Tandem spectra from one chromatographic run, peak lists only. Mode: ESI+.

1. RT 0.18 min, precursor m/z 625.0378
intense: m/z 622.028 / 623.031
moderate: m/z 477.990 / 540.005 / 558.015
faint: m/z 393.970 / 455.988 / 475.993 / 541.006

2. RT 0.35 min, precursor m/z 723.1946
intense: m/z 381.079
moderate: m/z 104.069 / 382.084 / 383.078 / 622.030

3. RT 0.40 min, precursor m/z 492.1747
intense: m/z 104.053 / 133.032 / 136.062 / 150.058 / 152.057
moderate: m/z 97.034 / 102.055 / 130.048 / 133.066 / 151.060 / 153.058 / 181.050 / 348.071 / 364.063 / 365.071
faint: m/z 130.084 / 135.028 / 147.075 / 163.038 / 175.121 / 192.084 / 366.066

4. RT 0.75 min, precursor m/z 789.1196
intense: m/z 151.074 / 622.025
moderate: m/z 152.077 / 168.101 / 623.030
faint: m/z 539.999

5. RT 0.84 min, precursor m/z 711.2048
intense: m/z 112.050 / 120.079 / 166.085
moderate: m/z 97.028 / 152.057 / 167.087 / 227.067 / 245.073 / 385.085 / 439.071 / 550.116
faint: m/z 95.021 / 116.013 / 120.119 / 136.061 / 149.062 / 208.070 / 309.031 / 340.074 / 380.084 / 383.078 / 622.030

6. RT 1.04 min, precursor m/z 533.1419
intense: m/z 162.023 / 163.038 / 179.047
moderate: m/z 116.015 / 130.046 / 135.043 / 137.058 / 144.010 / 145.029 / 164.020 / 164.043 / 180.048 / 530.303
faint: m/z 84.056 / 88.021 / 89.039 / 101.071 / 112.085 / 139.043 / 181.047 / 259.093 / 399.251

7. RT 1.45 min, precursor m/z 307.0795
intense: m/z 135.029 / 136.061 / 152.056
moderate: m/z 97.028 / 110.038 / 115.090 / 119.034 / 136.031 / 137.065 / 153.040 / 153.045 / 153.054 / 154.057
faint: m/z 94.041 / 130.095 / 132.080 / 134.050 / 135.102 / 136.988 / 156.081 / 159.095 / 169.095

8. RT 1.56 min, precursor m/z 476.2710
intense: m/z 195.011
moderate: m/z 86.100 / 147.109 / 196.013 / 197.005 / 235.043 / 260.194 / 261.202 / 476.266
faint: m/z 134.078 / 149.005 / 152.057 / 165.055 / 173.134 / 174.046 / 185.067 / 200.080 / 217.082 / 223.014 / 235.011 / 240.031 / 255.066

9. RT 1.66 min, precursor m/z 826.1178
intense: m/z 188.070 / 622.028
moderate: m/z 205.096 / 623.031
faint: m/z 189.073

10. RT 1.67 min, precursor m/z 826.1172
intense: m/z 188.070 / 622.027
moderate: m/z 205.096 / 623.029
faint: m/z 189.073

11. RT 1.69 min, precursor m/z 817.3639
intense: m/z 188.070 / 205.096
moderate: m/z 189.072 / 206.099 / 409.185
faint: m/z 146.060

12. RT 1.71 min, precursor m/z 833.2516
intense: m/z 188.071 / 205.097
moderate: m/z 146.059 / 159.090 / 170.060 / 189.074 / 206.101 / 447.134
faint: m/z 115.053 / 188.120 / 190.082 / 227.075 / 228.075 / 243.053 / 261.060 / 402.140 / 448.141

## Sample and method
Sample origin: Solanum tuberosum
Instrument: maXis Impact
Preparation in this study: Potato samples processed by six cooking methods, extracted, 5 ul injected on C18 reversed-phase UHPLC, Bruker maXis Impact, positive-mode LC-MS/MS.
Study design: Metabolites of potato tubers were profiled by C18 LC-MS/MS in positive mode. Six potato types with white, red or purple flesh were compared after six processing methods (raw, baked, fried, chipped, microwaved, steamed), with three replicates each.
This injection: method: C18 reversed-phase, positive polarity, maXis Impact; material: potato tuber; flesh color: Purple; treatment: Steamed; strain: Purple Majesty
Dataset: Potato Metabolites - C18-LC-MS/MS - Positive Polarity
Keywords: Potato metabolites
Repository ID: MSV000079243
